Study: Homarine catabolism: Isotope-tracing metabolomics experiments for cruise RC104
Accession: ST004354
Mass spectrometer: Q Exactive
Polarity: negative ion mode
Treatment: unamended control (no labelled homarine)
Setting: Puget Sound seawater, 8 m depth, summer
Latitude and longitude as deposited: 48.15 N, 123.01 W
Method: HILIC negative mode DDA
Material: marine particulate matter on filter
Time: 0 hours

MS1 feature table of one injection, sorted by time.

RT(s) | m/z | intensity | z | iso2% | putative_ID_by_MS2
6 | 85.998 | 1.9e5 | - | - |
8 | 82.953 | 1.9e6 | - | - |
8 | 84.950 | 7.9e5 | - | - |
8 | 94.964 | 1.3e5 | - | - |
10 | 167.931 | 1.4e5 | - | - |
20 | 61.000 | 1.3e5 | - | - |
27 | 61.987 | 1.2e6 | - | - |
32 | 61.001 | 1.0e5 | - | - |
33 | 214.081 | 1.3e5 | - | - |
41 | 214.080 | 1.4e5 | - | - |
47 | 61.987 | 1.0e6 | - | - |
55 | 61.987 | 1.0e6 | - | - |
60 | 100.984 | 2.2e5 | - | - |
60 | 122.966 | 1.5e5 | - | - |
61 | 214.081 | 1.5e5 | - | - |
61 | 228.931 | 1.5e5 | - | - |
61 | 188.939 | 1.5e5 | - | - |
62 | 61.001 | 1.2e5 | - | - |
65 | 61.995 | 1.8e6 | - | - |
69 | 61.987 | 8.8e5 | - | - |
69 | 162.959 | 1.6e5 | - | - |
70 | 61.000 | 1.2e5 | - | - |
71 | 61.995 | 1.7e6 | - | - |
78 | 100.984 | 2.3e5 | - | - |
78 | 298.943 | 1.1e5 | - | - |
84 | 301.048 | 1.1e5 | - | - |
85 | 61.987 | 8.4e5 | - | - |
86 | 61.115 | 9.8e4 | - | - |
89 | 199.170 | 1.0e5 | 1 | - |
92 | 223.019 | 3.0e5 | - | - |
93 | 61.987 | 7.9e5 | - | - |
96 | 61.995 | 1.7e6 | - | - |
96 | 171.138 | 1.5e5 | 1 | - |
96 | 214.081 | 1.4e5 | - | - |
97 | 61.001 | 1.3e5 | - | - |
100 | 157.122 | 3.6e5 | 1 | - |
102 | 82.953 | 7.5e5 | - | - |
106 | 143.107 | 2.2e5 | 1 | - |
106 | 319.139 | 1.5e5 | 1 | - |
110 | 214.081 | 1.3e5 | - | - |
110 | 61.000 | 1.2e5 | - | - |
117 | 145.051 | 1.4e5 | - | - |
117 | 129.091 | 1.1e5 | 1 | - |
118 | 61.001 | 1.2e5 | - | - |
127 | 61.995 | 1.7e6 | - | - |
129 | 214.081 | 1.5e5 | - | - |
129 | 212.094 | 1.2e5 | - | - |
131 | 61.987 | 1.1e6 | - | - |
131 | 93.033 | 1.0e5 | - | - |
132 | 81.044 | 4.0e5 | - | - |
133 | 61.995 | 1.6e6 | - | - |
134 | 149.060 | 3.8e5 | 1 | - |
136 | 61.987 | 7.1e5 | - | - |
136 | 61.000 | 1.2e5 | - | - |
137 | 91.021 | 1.3e6 | - | - |
137 | 115.075 | 8.9e5 | 1 | - |
137 | 145.051 | 1.3e5 | - | - |
140 | 225.160 | 2.1e5 | 1 | - |
140 | 212.055 | 9.9e4 | - | - |
143 | 237.124 | 2.8e5 | 1 | - |
143 | 173.117 | 1.1e5 | - | - |
145 | 101.059 | 2.9e5 | - | - |
145 | 265.129 | 1.0e5 | - | - |
146 | 214.080 | 1.2e5 | 1 | 14 |
146 | 178.026 | 1.2e5 | 2 | - |
146 | 61.115 | 1.1e5 | - | - |
148 | 61.995 | 1.9e6 | - | - |
148 | 61.001 | 1.3e5 | - | - |
148 | 99.924 | 1.0e5 | - | - |
149 | 117.927 | 1.7e5 | - | - |
150 | 116.927 | 1.6e6 | - | - |
150 | 194.905 | 1.4e5 | - | - |
151 | 145.051 | 2.2e5 | - | - |
151 | 214.081 | 1.5e5 | - | - |
151 | 61.001 | 1.3e5 | - | - |
151 | 131.035 | 1.1e5 | - | - |
151 | 118.040 | 9.9e4 | - | - |
153 | 61.987 | 1.2e6 | - | - |
155 | 61.995 | 1.6e6 | - | - |
155 | 98.954 | 1.0e5 | - | - |
157 | 106.040 | 2.8e6 | 1 | - |
157 | 107.035 | 7.1e5 | - | - |
157 | 132.056 | 4.1e5 | - | - |
157 | 120.055 | 1.9e5 | - | - |
157 | 92.024 | 1.8e5 | - | - |
157 | 130.040 | 1.3e5 | - | - |
157 | 121.051 | 1.3e5 | - | - |
157 | 136.050 | 1.3e5 | - | - |
157 | 133.051 | 1.2e5 | - | - |
157 | 148.051 | 1.0e5 | - | - |
157 | 147.066 | 9.8e4 | - | - |
160 | 61.001 | 1.2e5 | - | - |
161 | 61.987 | 7.9e5 | - | - |
169 | 82.953 | 4.2e5 | - | - |
175 | 61.000 | 1.2e5 | - | - |
183 | 61.987 | 9.3e5 | - | - |
188 | 61.987 | 8.7e5 | - | - |
191 | 61.995 | 1.5e6 | - | - |
191 | 214.081 | 1.5e5 | - | - |
195 | 61.987 | 8.8e5 | - | - |
195 | 75.007 | 1.7e5 | - | - |
201 | 106.040 | 2.5e6 | 1 | - |
201 | 107.035 | 5.2e5 | - | - |
201 | 132.056 | 2.8e5 | - | - |
201 | 91.029 | 2.8e5 | 1 | - |
201 | 145.051 | 1.7e5 | - | - |
201 | 84.950 | 1.5e5 | - | - |
201 | 130.040 | 1.2e5 | - | - |
201 | 121.051 | 1.0e5 | - | - |
201 | 133.051 | 9.9e4 | - | - |
201 | 131.035 | 9.6e4 | - | - |
203 | 61.000 | 1.3e5 | - | - |
204 | 61.987 | 9.7e5 | - | - |
213 | 61.000 | 1.0e5 | - | - |
222 | 61.987 | 9.6e5 | - | - |
228 | 87.044 | 1.9e5 | 1 | - |
229 | 61.987 | 9.7e5 | - | - |
229 | 107.035 | 1.1e5 | - | - |
230 | 107.043 | 1.0e5 | - | - |
232 | 61.000 | 1.1e5 | - | - |
233 | 61.995 | 1.6e6 | - | - |
233 | 214.081 | 1.4e5 | 1 | - |
242 | 61.987 | 1.0e6 | - | - |
244 | 76.969 | 1.3e5 | - | - |
246 | 214.081 | 1.3e5 | - | - |
246 | 61.001 | 1.2e5 | - | - |
249 | 61.115 | 1.1e5 | - | - |
253 | 107.035 | 4.4e5 | - | - |
253 | 145.051 | 1.7e5 | - | - |
253 | 105.044 | 1.3e5 | - | - |
253 | 120.055 | 1.3e5 | - | - |
253 | 92.024 | 1.2e5 | - | - |
253 | 121.051 | 1.0e5 | - | - |
256 | 82.953 | 4.0e5 | - | - |
259 | 214.081 | 1.3e5 | - | - |
260 | 61.987 | 1.1e6 | - | - |
267 | 84.950 | 1.5e5 | - | - |
275 | 61.987 | 1.1e6 | - | - |
275 | 61.115 | 1.0e5 | - | - |
278 | 61.995 | 1.6e6 | - | - |
282 | 145.051 | 1.1e5 | - | - |
283 | 214.081 | 1.4e5 | - | - |
285 | 61.987 | 1.2e6 | - | - |
286 | 61.001 | 1.2e5 | - | - |
295 | 214.081 | 1.4e5 | - | - |
297 | 61.000 | 1.2e5 | - | - |
302 | 214.081 | 1.5e5 | - | - |
302 | 61.001 | 1.1e5 | - | - |
304 | 61.987 | 1.2e6 | - | - |
306 | 61.995 | 1.7e6 | - | - |
306 | 92.024 | 1.1e5 | - | - |
309 | 107.035 | 3.2e5 | - | - |
311 | 134.046 | 7.7e5 | 1 | 10 | C4H8NO4-
311 | 93.000 | 1.0e5 | - | - |
314 | 61.001 | 1.1e5 | - | - |
315 | 126.904 | 3.8e5 | - | - |
316 | 76.969 | 1.4e5 | - | - |
318 | 95.979 | 1.0e5 | - | - |
319 | 61.000 | 1.3e5 | - | - |
324 | 146.965 | 6.1e5 | - | - |
327 | 61.987 | 6.2e6 | - | - |
328 | 209.948 | 5.4e5 | 1 | 15 |
332 | 61.987 | 5.8e6 | - | - |
336 | 62.996 | 1.8e6 | - | - |
336 | 61.995 | 1.8e6 | - | - |
344 | 61.000 | 1.3e5 | - | - |
345 | 214.081 | 1.3e5 | - | - |
351 | 61.001 | 1.2e5 | - | - |
352 | 82.040 | 1.8e5 | - | - |
352 | 92.024 | 1.4e5 | - | - |
358 | 214.081 | 1.4e5 | - | - |
373 | 61.995 | 2.0e6 | - | - |
374 | 106.040 | 2.2e6 | - | - |
374 | 107.035 | 4.9e5 | - | - |
374 | 109.039 | 3.2e5 | 1 | - |
374 | 132.056 | 2.9e5 | - | - |
374 | 145.051 | 1.8e5 | - | - |
374 | 61.000 | 1.6e5 | - | - |
374 | 92.024 | 1.4e5 | - | - |
374 | 105.044 | 1.3e5 | - | - |
374 | 82.028 | 1.2e5 | - | - |
376 | 111.019 | 1.8e5 | - | - |
377 | 62.996 | 1.8e6 | - | - |
377 | 212.055 | 1.2e5 | - | - |
378 | 214.081 | 1.7e5 | - | - |
378 | 61.115 | 1.0e5 | - | - |
379 | 61.995 | 1.8e6 | - | - |
380 | 91.029 | 3.0e5 | - | - |
380 | 120.055 | 1.6e5 | - | - |
380 | 131.035 | 1.1e5 | - | - |
380 | 133.051 | 1.1e5 | - | - |
380 | 118.040 | 1.0e5 | - | - |
380 | 136.050 | 9.9e4 | - | - |
382 | 214.081 | 1.8e5 | - | - |
387 | 61.995 | 1.7e6 | - | - |
391 | 61.000 | 1.1e5 | - | - |
394 | 61.995 | 1.8e6 | - | - |
394 | 62.996 | 1.7e6 | - | - |
395 | 61.001 | 1.4e5 | - | - |
398 | 94.979 | 2.5e6 | - | - |
398 | 61.995 | 1.5e6 | - | - |
400 | 214.081 | 1.5e5 | - | - |
403 | 61.987 | 2.3e6 | - | - |
403 | 61.995 | 1.6e6 | - | - |
406 | 61.995 | 1.5e6 | - | - |
411 | 89.023 | 1.5e5 | - | - |
411 | 214.081 | 1.3e5 | - | - |
413 | 61.001 | 1.2e5 | - | - |
414 | 61.995 | 1.5e6 | - | - |
417 | 61.987 | 1.7e6 | - | - |
417 | 61.995 | 1.6e6 | - | - |
417 | 214.081 | 1.4e5 | - | - |
420 | 92.024 | 1.2e5 | - | - |
422 | 61.995 | 1.4e6 | - | - |
425 | 106.040 | 1.8e6 | - | - |
425 | 132.055 | 2.5e5 | - | - |
425 | 91.029 | 2.3e5 | - | - |
425 | 145.051 | 1.5e5 | - | - |
425 | 105.044 | 1.2e5 | - | - |
425 | 120.055 | 1.2e5 | - | - |
426 | 61.987 | 2.2e6 | - | - |
430 | 61.995 | 1.6e6 | - | - |
430 | 62.996 | 1.5e6 | - | - |
430 | 214.081 | 1.3e5 | - | - |
431 | 90.970 | 1.1e5 | - | - |
434 | 61.995 | 1.4e6 | - | - |
437 | 61.987 | 1.7e6 | - | - |
442 | 61.987 | 5.3e6 | - | - |
442 | 107.035 | 6.4e5 | 1 | - |
442 | 109.039 | 3.8e5 | - | - |
442 | 121.051 | 2.4e5 | - | - |
442 | 82.040 | 2.2e5 | - | - |
442 | 136.050 | 1.2e5 | - | - |
442 | 148.050 | 1.2e5 | - | - |
442 | 122.035 | 1.1e5 | - | - |
442 | 134.035 | 1.0e5 | - | - |
445 | 283.130 | 1.5e5 | 1 | - |
445 | 214.081 | 1.3e5 | - | - |
448 | 61.000 | 1.1e5 | - | - |
453 | 74.992 | 1.8e5 | - | - |
453 | 61.115 | 1.1e5 | - | - |
455 | 62.996 | 1.5e6 | - | - |
455 | 130.086 | 1.3e5 | - | - |
457 | 61.995 | 1.5e6 | - | - |
461 | 61.987 | 2.0e6 | - | - |
461 | 61.001 | 1.2e5 | - | - |
463 | 61.995 | 1.5e6 | - | - |
466 | 74.992 | 2.2e5 | - | - |
467 | 100.984 | 2.3e5 | - | - |
467 | 122.966 | 1.7e5 | - | - |
467 | 188.938 | 1.6e5 | - | - |
467 | 96.959 | 1.0e5 | - | - |
467 | 95.979 | 1.0e5 | - | - |
470 | 145.051 | 1.5e5 | - | - |
472 | 61.987 | 2.2e6 | - | - |
472 | 61.995 | 1.6e6 | - | - |
472 | 61.000 | 1.3e5 | - | - |
473 | 116.070 | 1.5e5 | - | - |
474 | 178.071 | 1.0e5 | 1 | - |
476 | 61.001 | 1.3e5 | - | - |
478 | 62.996 | 1.5e6 | - | - |
478 | 124.990 | 1.1e6 | - | - |
482 | 128.034 | 8.6e5 | 1 | 6 |
485 | 61.995 | 1.6e6 | - | - |
485 | 61.001 | 1.2e5 | - | - |
488 | 214.081 | 1.3e5 | - | - |
490 | 74.992 | 3.8e5 | - | - |
493 | 61.995 | 1.4e6 | - | - |
497 | 61.000 | 1.2e5 | - | - |
501 | 76.969 | 1.2e5 | - | - |
501 | 145.051 | 1.1e5 | - | - |
505 | 214.081 | 1.4e5 | - | - |
505 | 136.039 | 1.3e5 | 1 | - |
507 | 61.987 | 2.2e6 | - | - |
510 | 61.995 | 1.4e6 | - | - |
511 | 61.001 | 1.2e5 | - | - |
515 | 140.964 | 1.5e5 | 1 | - |
522 | 61.987 | 2.1e6 | - | - |
525 | 74.992 | 5.7e5 | - | - |
526 | 107.035 | 4.8e5 | 1 | - |
526 | 91.029 | 2.8e5 | - | - |
526 | 145.051 | 2.0e5 | - | - |
526 | 214.081 | 1.4e5 | - | - |
526 | 92.024 | 1.3e5 | - | - |
526 | 120.055 | 1.3e5 | - | - |
526 | 148.050 | 1.1e5 | - | - |
526 | 131.035 | 1.0e5 | - | - |
526 | 133.051 | 1.0e5 | - | - |
528 | 163.895 | 1.2e5 | - | - |
528 | 165.893 | 1.1e5 | - | - |
529 | 150.041 | 2.5e5 | - | - |
534 | 61.987 | 2.2e6 | - | - |
534 | 61.115 | 1.1e5 | - | - |
536 | 214.081 | 1.4e5 | 1 | - |
536 | 212.094 | 1.0e5 | - | - |
539 | 61.995 | 2.4e6 | - | - |
539 | 61.001 | 1.9e5 | - | - |
540 | 80.915 | 1.2e7 | - | - |
540 | 78.918 | 8.8e6 | - | - |
540 | 140.918 | 2.5e6 | - | - |
540 | 62.996 | 2.1e6 | 1 | - |
540 | 391.666 | 9.9e4 | - | - |
541 | 142.916 | 2.6e6 | 1 | 1 |
542 | 375.604 | 1.4e5 | - | - |
544 | 301.683 | 3.3e5 | - | - |
544 | 61.115 | 1.3e5 | - | - |
545 | 303.681 | 4.0e5 | - | - |
545 | 305.679 | 2.2e5 | - | - |
545 | 389.668 | 9.8e4 | - | - |
548 | 61.000 | 1.9e5 | - | - |
555 | 61.987 | 2.1e6 | - | - |
555 | 107.035 | 3.8e5 | - | - |
555 | 145.051 | 1.5e5 | - | - |
556 | 214.081 | 1.4e5 | 1 | - |
558 | 212.055 | 1.1e5 | - | - |
559 | 61.115 | 1.0e5 | - | - |
561 | 61.001 | 1.5e5 | - | - |
563 | 222.764 | 3.7e5 | - | - |
563 | 224.762 | 2.9e5 | - | - |
563 | 220.766 | 1.7e5 | - | - |
563 | 61.115 | 1.5e5 | - | - |
563 | 214.081 | 1.3e5 | - | - |
563 | 299.685 | 1.0e5 | - | - |
567 | 95.979 | 1.0e5 | - | - |
568 | 180.826 | 2.9e5 | - | - |
568 | 304.680 | 1.3e5 | - | - |
568 | 214.080 | 1.2e5 | - | - |
571 | 74.992 | 8.1e5 | - | - |
571 | 184.822 | 2.4e5 | - | - |
571 | 105.044 | 1.3e5 | - | - |
571 | 76.990 | 1.3e5 | - | - |
571 | 212.094 | 1.0e5 | - | - |
572 | 182.824 | 5.0e5 | - | - |
573 | 90.970 | 3.3e5 | - | - |
573 | 132.983 | 1.6e5 | - | - |
575 | 61.987 | 2.9e6 | - | - |
575 | 294.688 | 6.9e5 | - | - |
575 | 296.686 | 6.9e5 | - | - |
575 | 83.024 | 3.7e5 | - | - |
575 | 109.039 | 3.6e5 | 1 | - |
575 | 250.738 | 2.4e5 | - | - |
575 | 298.684 | 2.2e5 | - | - |
575 | 91.029 | 2.2e5 | - | - |
575 | 292.690 | 2.2e5 | - | - |
575 | 252.736 | 1.5e5 | - | - |
575 | 277.757 | 1.3e5 | - | - |
575 | 106.942 | 1.2e5 | - | - |
575 | 82.028 | 1.1e5 | - | - |
575 | 75.993 | 1.0e5 | - | - |
575 | 212.055 | 9.7e4 | - | - |
576 | 152.995 | 1.2e5 | - | - |
576 | 61.115 | 1.1e5 | - | - |
580 | 248.740 | 1.1e5 | - | - |
582 | 178.814 | 1.5e5 | - | - |
582 | 214.081 | 1.3e5 | - | - |
582 | 257.733 | 1.0e5 | - | - |
582 | 208.786 | 1.0e5 | - | - |
584 | 206.788 | 1.9e5 | - | - |
584 | 61.001 | 1.6e5 | - | - |
584 | 176.816 | 1.2e5 | - | - |
585 | 199.804 | 3.8e5 | - | - |
585 | 204.791 | 1.5e5 | - | - |
586 | 195.810 | 5.9e5 | 1 | - |
589 | 61.987 | 1.7e6 | - | - |
589 | 209.948 | 6.4e5 | 1 | 15 |
591 | 76.990 | 1.1e5 | - | - |
593 | 182.929 | 1.1e6 | 1 | - |
593 | 134.893 | 2.4e5 | - | - |
593 | 132.055 | 2.7e5 | - | - |
593 | 145.051 | 1.7e5 | - | - |
593 | 136.050 | 1.1e5 | - | - |
596 | 184.926 | 4.6e5 | 1 | - |
596 | 61.000 | 1.6e5 | - | - |
596 | 61.115 | 1.1e5 | - | - |
597 | 214.081 | 1.1e5 | - | - |
597 | 136.876 | 1.1e5 | - | - |
599 | 132.867 | 3.8e5 | - | - |
602 | 174.838 | 3.0e5 | 1 | 72 |
602 | 172.841 | 2.6e5 | 1 | - |
602 | 134.864 | 2.1e5 | - | - |
603 | 167.836 | 1.4e5 | - | - |
603 | 169.833 | 1.3e5 | - | - |
604 | 106.040 | 1.5e6 | 1 | - |
604 | 92.024 | 1.4e5 | - | - |
604 | 65.013 | 9.9e4 | - | - |
605 | 120.055 | 1.0e5 | - | - |
609 | 136.862 | 9.8e4 | - | - |
611 | 160.841 | 2.5e6 | 1 | 100 |
611 | 197.807 | 8.8e5 | - | - |
611 | 164.835 | 7.9e5 | - | - |
611 | 158.846 | 1.3e5 | - | - |
612 | 61.001 | 1.3e5 | - | - |
612 | 134.865 | 1.3e5 | - | - |
612 | 145.051 | 1.2e5 | - | - |
613 | 212.939 | 1.3e5 | - | - |
613 | 214.936 | 1.0e5 | - | - |
615 | 94.924 | 4.2e5 | - | - |
615 | 155.001 | 1.9e5 | - | - |
621 | 127.050 | 1.9e5 | - | - |
623 | 92.927 | 6.6e5 | - | - |
